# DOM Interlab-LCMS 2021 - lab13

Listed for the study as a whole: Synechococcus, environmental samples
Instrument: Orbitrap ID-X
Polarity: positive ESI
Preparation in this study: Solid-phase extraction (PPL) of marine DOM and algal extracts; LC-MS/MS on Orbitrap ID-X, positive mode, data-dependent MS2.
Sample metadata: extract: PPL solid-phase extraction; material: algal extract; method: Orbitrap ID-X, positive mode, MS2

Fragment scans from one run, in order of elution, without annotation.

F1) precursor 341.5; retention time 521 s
moz = np.array([73.1, 80.0, 81.2, 84.1, 89.1, 95.2, 99.1, 107.0, 107.2, 109.2, 125.1, 139.2, 145.3, 167.2, 169.3, 172.3, 173.5, 173.5, 197.3, 206.4, 227.9, 243.3, 285.1, 295.6, 296.2, 301.4, 341.5, 341.6])
y = np.array([2, 2, 2, 2, 32, 3, 2, 2, 3, 2, 2, 9, 19, 2, 8, 3, 6, 4, 3, 3, 2, 3, 2, 9, 2, 3, 6, 100])

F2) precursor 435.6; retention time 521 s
moz = np.array([71.1, 265.3, 267.3, 268.3, 277.3, 290.4, 294.4, 308.3, 390.5, 435.6, 435.6, 435.7, 435.7, 435.8])
y = np.array([6, 5, 100, 8, 7, 17, 5, 12, 19, 93, 4, 11, 16, 4])

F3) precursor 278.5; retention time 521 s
moz = np.array([149.2, 150.2, 163.3, 166.3, 201.2, 214.1, 219.3, 237.2, 260.5, 278.5, 278.5])
y = np.array([2, 1, 2, 1, 1, 3, 27, 3, 1, 100, 2])

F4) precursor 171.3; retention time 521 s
moz = np.array([55.1, 70.1, 72.1, 83.2, 89.2, 108.1, 130.3, 131.1, 171.3, 171.3])
y = np.array([24, 5, 82, 18, 57, 3, 6, 8, 100, 14])

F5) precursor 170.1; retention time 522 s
moz = np.array([54.2, 55.1, 56.0, 59.9, 66.5, 72.2, 79.6, 82.6, 86.2, 93.5, 115.1, 125.8, 129.1, 132.4, 138.1, 147.1, 147.1, 147.7, 166.4, 168.6, 170.1, 170.3, 170.3])
y = np.array([3, 5, 9, 3, 3, 13, 3, 3, 11, 3, 29, 3, 12, 3, 17, 7, 3, 3, 3, 3, 5, 5, 100])

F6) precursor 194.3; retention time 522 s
moz = np.array([58.1, 71.0, 73.0, 76.3, 107.2, 109.1, 112.1, 112.1, 135.2, 149.2, 152.3, 173.5, 176.3, 194.3, 194.3])
y = np.array([20, 4, 4, 3, 10, 4, 11, 9, 82, 6, 5, 13, 5, 100, 12])

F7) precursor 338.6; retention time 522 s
moz = np.array([63.6, 70.1, 88.9, 95.1, 95.6, 104.8, 108.3, 119.5, 124.8, 146.8, 146.8, 163.3, 163.9, 173.5, 177.2, 200.1, 264.4, 289.5, 321.5, 338.5, 338.5, 338.6])
y = np.array([6, 7, 5, 8, 6, 6, 5, 5, 5, 7, 8, 5, 4, 12, 6, 5, 6, 5, 7, 8, 5, 100])

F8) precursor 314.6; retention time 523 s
moz = np.array([69.1, 109.2, 142.3, 143.3, 149.2, 154.3, 172.3, 173.5, 215.3, 314.6])
y = np.array([5, 5, 100, 4, 7, 21, 62, 4, 6, 13])

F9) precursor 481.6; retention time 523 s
moz = np.array([95.2, 154.1, 168.1, 173.5, 191.2, 250.2, 268.2, 293.3, 295.3, 296.3, 313.3, 336.4, 336.4, 481.6, 481.7, 481.8])
y = np.array([4, 6, 6, 20, 9, 11, 6, 6, 100, 6, 20, 4, 18, 59, 7, 7])

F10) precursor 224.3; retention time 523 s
moz = np.array([57.0, 58.1, 60.1, 73.0, 79.1, 91.1, 93.2, 95.1, 98.1, 114.1, 119.2, 121.2, 132.1, 138.1, 142.1, 155.1, 156.1, 160.1, 165.2, 173.5, 183.2, 224.4])
y = np.array([8, 15, 9, 5, 18, 13, 62, 5, 6, 79, 5, 27, 13, 3, 41, 6, 5, 16, 39, 4, 6, 100])

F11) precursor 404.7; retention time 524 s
moz = np.array([136.2, 137.2, 137.2])
y = np.array([100, 10, 30])

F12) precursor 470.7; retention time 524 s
moz = np.array([173.5, 243.4, 257.4, 258.4, 285.4, 286.4, 317.5, 318.5, 376.6, 408.6, 409.6, 421.6, 425.7, 453.7, 454.7, 470.7])
y = np.array([6, 4, 52, 8, 68, 12, 85, 13, 3, 52, 14, 5, 15, 16, 4, 100])

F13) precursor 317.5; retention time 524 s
moz = np.array([62.1, 99.1, 167.3, 173.5, 175.3, 203.3, 215.3, 221.3, 229.4, 239.4, 243.4, 257.3, 257.4, 258.4, 260.8, 276.2, 285.4, 294.2, 317.5, 317.5, 317.6])
y = np.array([5, 21, 7, 31, 5, 8, 5, 6, 13, 6, 6, 7, 100, 7, 5, 4, 31, 4, 14, 19, 9])

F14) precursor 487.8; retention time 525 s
moz = np.array([68.7, 69.4, 77.6, 87.8, 132.3, 173.5, 173.5, 257.4, 258.4, 285.4, 286.4, 317.5, 318.5, 327.6, 398.6, 404.5, 408.6, 425.7, 453.7, 470.7, 471.7, 487.7, 487.8])
y = np.array([6, 6, 6, 6, 6, 11, 15, 30, 6, 50, 11, 100, 26, 14, 6, 5, 15, 7, 10, 67, 24, 8, 14])

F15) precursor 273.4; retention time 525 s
moz = np.array([57.1, 99.1, 107.2, 115.2, 117.2, 173.5, 175.2, 187.2, 205.2, 215.3, 273.4])
y = np.array([5, 7, 6, 6, 12, 5, 61, 58, 6, 100, 5])

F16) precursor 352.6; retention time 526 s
moz = np.array([173.5, 173.5, 198.3, 288.5, 320.5, 321.5, 352.6])
y = np.array([5, 5, 7, 15, 100, 12, 8])

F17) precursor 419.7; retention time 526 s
moz = np.array([71.2, 77.0, 83.2, 85.2, 94.2, 97.2, 101.1, 102.9, 108.2, 109.2, 113.2, 123.2, 149.2, 152.2, 162.8, 173.5, 173.5, 202.3, 345.6, 402.6, 402.7, 419.6, 419.7, 419.7])
y = np.array([23, 6, 9, 18, 100, 9, 5, 6, 8, 8, 6, 71, 29, 30, 5, 19, 9, 13, 6, 15, 6, 12, 12, 91])

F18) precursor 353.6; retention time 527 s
moz = np.array([60.1, 87.7, 109.2, 111.3, 147.1, 163.3, 167.3, 173.5, 189.3, 196.2, 198.3, 209.3, 289.5, 321.5, 322.5, 326.0, 353.5, 353.5, 353.6, 353.6])
y = np.array([4, 4, 4, 4, 4, 5, 4, 25, 4, 4, 5, 5, 4, 41, 4, 4, 12, 13, 100, 14])

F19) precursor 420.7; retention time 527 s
moz = np.array([71.2, 85.2, 94.2, 95.2, 99.2, 108.2, 113.2, 123.2, 125.2, 146.4, 149.2, 152.2, 153.2, 171.3, 173.5, 178.1, 402.6, 420.6, 420.7, 420.7])
y = np.array([8, 5, 100, 6, 4, 7, 5, 5, 9, 4, 5, 21, 8, 5, 33, 4, 5, 5, 13, 68])

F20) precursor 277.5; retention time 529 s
moz = np.array([59.3, 62.0, 62.6, 72.7, 78.9, 81.2, 81.3, 93.2, 105.2, 109.2, 119.2, 121.2, 135.3, 159.8, 162.6, 170.1, 173.5, 197.1, 203.3, 206.2, 214.1, 231.8, 232.2, 237.2, 256.9, 265.7, 277.5, 277.5])
y = np.array([16, 16, 15, 15, 13, 26, 15, 23, 19, 26, 27, 20, 18, 16, 16, 33, 100, 14, 14, 18, 84, 15, 16, 71, 15, 15, 74, 93])

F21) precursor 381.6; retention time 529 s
moz = np.array([63.9, 94.4, 95.2, 101.2, 103.2, 121.2, 129.2, 133.2, 161.3, 173.5, 187.3, 195.3, 209.6, 281.0, 285.5, 347.5, 359.4, 381.6, 381.6, 381.7, 381.7])
y = np.array([4, 4, 4, 9, 100, 4, 11, 4, 20, 18, 60, 5, 4, 4, 4, 6, 39, 10, 63, 8, 6])

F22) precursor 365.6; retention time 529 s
moz = np.array([101.2, 103.2, 173.5, 212.3, 241.4, 269.4, 287.4, 305.5, 333.5, 334.5, 365.6, 365.6, 365.6, 365.6])
y = np.array([4, 4, 7, 5, 4, 7, 30, 4, 100, 19, 50, 6, 4, 7])

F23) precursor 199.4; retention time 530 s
moz = np.array([55.1, 56.0, 72.1, 74.2, 83.2, 97.1, 100.2, 115.1, 136.1, 138.1, 159.1, 199.4])
y = np.array([5, 11, 7, 100, 8, 5, 26, 22, 8, 4, 10, 40])

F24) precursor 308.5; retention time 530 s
moz = np.array([59.1, 72.1, 107.2, 109.2, 119.2, 133.1, 133.2, 133.2, 137.2, 161.3, 164.2, 173.3, 173.5, 186.1, 196.1, 205.3, 224.3, 273.5, 291.5, 291.9, 297.2, 308.5, 308.6])
y = np.array([22, 5, 8, 10, 12, 4, 5, 9, 13, 12, 35, 9, 10, 5, 5, 11, 100, 66, 30, 5, 5, 86, 11])

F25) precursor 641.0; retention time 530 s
moz = np.array([117.2, 133.4, 136.2, 173.5, 232.6, 443.7, 489.5, 582.0, 641.0, 641.0])
y = np.array([3, 3, 32, 15, 4, 6, 3, 5, 6, 100])

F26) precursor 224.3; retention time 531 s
moz = np.array([57.0, 58.1, 60.1, 73.0, 79.1, 91.0, 91.1, 93.2, 95.1, 114.1, 119.2, 121.2, 132.1, 142.1, 155.1, 156.1, 160.1, 165.2, 173.5, 178.1, 179.2, 183.2, 201.2, 224.4, 224.4])
y = np.array([5, 13, 8, 6, 20, 3, 10, 64, 5, 60, 5, 25, 24, 18, 27, 4, 27, 43, 4, 4, 3, 18, 4, 100, 4])

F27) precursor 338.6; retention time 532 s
moz = np.array([81.2, 83.2, 95.2, 101.2, 105.1, 117.2, 125.2, 126.2, 129.2, 165.3, 173.5, 175.3, 187.3, 303.5, 320.5, 338.6, 338.6])
y = np.array([8, 6, 8, 21, 5, 83, 6, 6, 24, 5, 25, 16, 100, 13, 6, 5, 6])

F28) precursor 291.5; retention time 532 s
moz = np.array([57.1, 81.2, 98.0, 105.1, 105.2, 107.2, 119.2, 133.2, 146.8, 146.9, 161.3, 171.3, 173.3, 173.5, 232.3, 239.7, 245.4, 251.3, 259.4, 269.3, 273.5, 291.5, 291.5])
y = np.array([17, 14, 7, 6, 24, 13, 34, 18, 8, 5, 22, 11, 12, 12, 16, 6, 12, 32, 11, 10, 100, 29, 24])

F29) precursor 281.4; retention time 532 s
moz = np.array([65.9, 71.0, 89.3, 95.2, 105.9, 107.2, 109.2, 119.2, 137.2, 151.3, 173.5, 173.5, 180.2, 203.3, 221.3, 249.5, 263.5, 281.4, 281.4, 281.5, 281.5])
y = np.array([1, 1, 1, 2, 2, 2, 2, 2, 3, 3, 3, 2, 1, 2, 3, 6, 12, 4, 100, 2, 13])

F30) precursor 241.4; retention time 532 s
moz = np.array([55.1, 67.1, 83.1, 84.9, 93.2, 94.0, 97.2, 107.2, 111.2, 111.2, 116.1, 121.2, 132.1, 135.3, 145.2, 150.1, 153.3, 155.1, 160.1, 163.3, 163.8, 178.2, 181.3, 191.3, 201.2, 209.3, 227.4])
y = np.array([12, 27, 32, 5, 30, 5, 19, 19, 90, 20, 16, 20, 31, 38, 27, 6, 76, 8, 40, 74, 5, 8, 100, 68, 5, 24, 43])

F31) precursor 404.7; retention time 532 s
moz = np.array([136.2, 137.2, 404.7])
y = np.array([100, 4, 60])

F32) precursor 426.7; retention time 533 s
moz = np.array([71.2, 85.2, 101.2, 103.2, 111.1, 117.9, 129.2, 147.2, 165.3, 173.5, 173.5, 173.9, 180.7, 187.3, 188.3, 225.4, 286.4, 291.5, 313.5, 402.4, 426.7, 426.7])
y = np.array([13, 10, 26, 48, 5, 6, 20, 100, 13, 12, 9, 7, 7, 86, 8, 7, 7, 26, 7, 7, 15, 12])

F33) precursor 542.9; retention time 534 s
moz = np.array([74.9, 95.5, 97.9, 103.4, 109.2, 111.2, 173.5, 173.5, 182.2, 217.4, 235.4, 236.4, 249.9, 271.5, 327.6, 328.6, 344.6, 345.6, 346.6, 363.6, 542.9])
y = np.array([5, 6, 5, 5, 8, 5, 21, 24, 6, 9, 9, 7, 7, 18, 100, 25, 6, 69, 20, 12, 6])

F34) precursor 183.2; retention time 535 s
moz = np.array([57.0, 60.0, 67.1, 70.9, 73.0, 85.1, 90.3, 91.0, 99.1, 114.1, 114.9, 119.1, 123.2, 125.2, 127.0, 129.6, 132.1, 140.7, 142.1, 143.1, 149.1, 155.1, 160.1, 173.5, 183.2, 183.4])
y = np.array([15, 32, 5, 4, 22, 5, 5, 8, 7, 97, 5, 100, 10, 9, 5, 5, 46, 5, 96, 5, 5, 35, 10, 16, 12, 13])

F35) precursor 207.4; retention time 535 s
moz = np.array([55.1, 57.1, 85.0, 89.1, 97.2, 103.1, 109.2, 111.2, 121.1, 123.2, 126.1, 144.1, 147.3, 149.2, 151.2, 156.2, 165.3, 167.2, 173.5, 189.3, 207.3, 207.4])
y = np.array([15, 16, 100, 27, 5, 22, 18, 11, 9, 6, 22, 19, 12, 11, 8, 5, 10, 6, 8, 16, 27, 10])

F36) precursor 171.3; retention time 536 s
moz = np.array([55.1, 57.1, 72.1, 83.2, 89.2, 90.0, 108.1, 126.1, 128.7, 130.2, 130.3, 130.3, 131.1, 149.1, 171.3])
y = np.array([22, 5, 79, 20, 57, 4, 3, 4, 3, 5, 3, 5, 8, 5, 100])

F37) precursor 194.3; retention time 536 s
moz = np.array([58.1, 71.0, 107.2, 112.1, 112.1, 135.2, 149.2, 153.1, 173.5, 176.2, 194.3, 194.3])
y = np.array([23, 6, 15, 8, 5, 96, 10, 4, 7, 5, 100, 9])

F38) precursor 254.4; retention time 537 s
moz = np.array([83.1, 91.1, 198.3, 199.3, 200.3])
y = np.array([6, 9, 65, 100, 11])

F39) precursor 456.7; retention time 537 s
moz = np.array([173.5, 257.4, 258.4, 285.4, 303.4, 304.4, 394.6, 395.6, 411.6, 421.6, 439.7, 440.7, 456.7])
y = np.array([9, 48, 6, 26, 98, 11, 31, 8, 12, 9, 14, 4, 100])

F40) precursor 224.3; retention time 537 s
moz = np.array([57.0, 58.1, 60.1, 73.0, 79.1, 91.0, 91.1, 93.2, 95.1, 98.1, 114.1, 119.2, 121.2, 132.1, 142.1, 155.1, 156.1, 160.1, 165.2, 178.1, 183.2, 224.4])
y = np.array([8, 14, 9, 5, 20, 4, 13, 61, 5, 8, 80, 7, 24, 13, 39, 9, 4, 17, 43, 4, 7, 100])

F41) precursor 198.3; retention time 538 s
moz = np.array([56.1, 58.1, 68.1, 74.1, 75.0, 83.1, 87.1, 91.1, 108.2, 114.2, 116.1, 116.1, 116.1, 125.2, 150.2, 156.2, 156.2, 157.1, 170.2, 198.3, 198.3])
y = np.array([5, 1, 2, 3, 1, 16, 1, 15, 9, 2, 2, 1, 3, 4, 3, 2, 4, 1, 1, 1, 100])

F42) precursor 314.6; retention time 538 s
moz = np.array([95.2, 97.2, 140.2, 149.2, 158.3, 215.3, 314.6])
y = np.array([13, 7, 30, 10, 100, 6, 7])

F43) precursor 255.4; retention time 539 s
moz = np.array([83.1, 91.1, 198.3, 199.3, 200.3, 255.4])
y = np.array([5, 9, 67, 100, 8, 89])

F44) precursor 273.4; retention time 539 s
moz = np.array([57.1, 59.1, 81.2, 82.0, 88.4, 95.1, 99.2, 117.2, 119.7, 130.4, 135.3, 144.2, 146.8, 146.9, 146.9, 159.1, 163.1, 171.8, 173.5, 175.2, 187.2, 215.3, 219.3, 273.4, 273.4, 273.5])
y = np.array([32, 15, 6, 6, 6, 7, 22, 6, 6, 6, 6, 5, 6, 6, 5, 5, 5, 6, 12, 100, 41, 82, 5, 10, 27, 11])

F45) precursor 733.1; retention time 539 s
moz = np.array([86.6, 96.0, 135.3, 136.2, 154.8, 163.1, 173.5, 181.8, 183.3, 391.5, 414.7, 432.7, 433.7, 488.8, 506.8, 507.8, 635.0, 636.0, 715.1, 716.1])
y = np.array([6, 5, 6, 100, 6, 6, 66, 5, 8, 7, 9, 11, 7, 12, 79, 35, 11, 8, 35, 26])

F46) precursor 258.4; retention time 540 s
moz = np.array([105.2, 121.2, 133.2, 145.2, 147.3, 149.2, 163.3, 191.3, 209.3, 258.5])
y = np.array([4, 18, 22, 6, 6, 5, 17, 100, 33, 5])

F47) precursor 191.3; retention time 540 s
moz = np.array([57.0, 81.9, 85.0, 91.1, 105.2, 106.1, 109.0, 117.2, 121.2, 121.2, 133.2, 135.2, 145.2, 145.2, 147.3, 149.2, 150.1, 158.2, 173.3, 173.5, 191.3, 191.3])
y = np.array([2, 2, 2, 4, 10, 13, 3, 4, 3, 27, 20, 3, 7, 9, 4, 15, 3, 4, 7, 4, 100, 4])

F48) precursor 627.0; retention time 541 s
moz = np.array([97.2, 125.2, 171.3, 173.5, 173.5, 189.3, 203.3, 227.4, 228.4, 245.4, 246.4, 259.4, 260.4, 397.6, 429.7, 430.7, 447.7])
y = np.array([8, 20, 11, 5, 18, 20, 15, 66, 7, 70, 11, 55, 8, 5, 100, 19, 5])

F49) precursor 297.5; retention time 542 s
moz = np.array([67.1, 81.2, 85.1, 95.2, 109.2, 127.2, 137.2, 173.5, 173.5, 205.3, 237.4, 256.5, 265.4, 279.4, 279.5, 297.5])
y = np.array([7, 9, 7, 9, 92, 19, 9, 8, 7, 100, 63, 13, 27, 12, 8, 57])

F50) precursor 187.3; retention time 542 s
moz = np.array([55.1, 83.2, 88.1, 173.5, 187.3])
y = np.array([15, 31, 100, 9, 48])

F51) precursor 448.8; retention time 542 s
moz = np.array([136.2, 136.2, 137.3, 146.9, 173.5, 448.8, 448.8])
y = np.array([4, 100, 8, 5, 5, 8, 30])
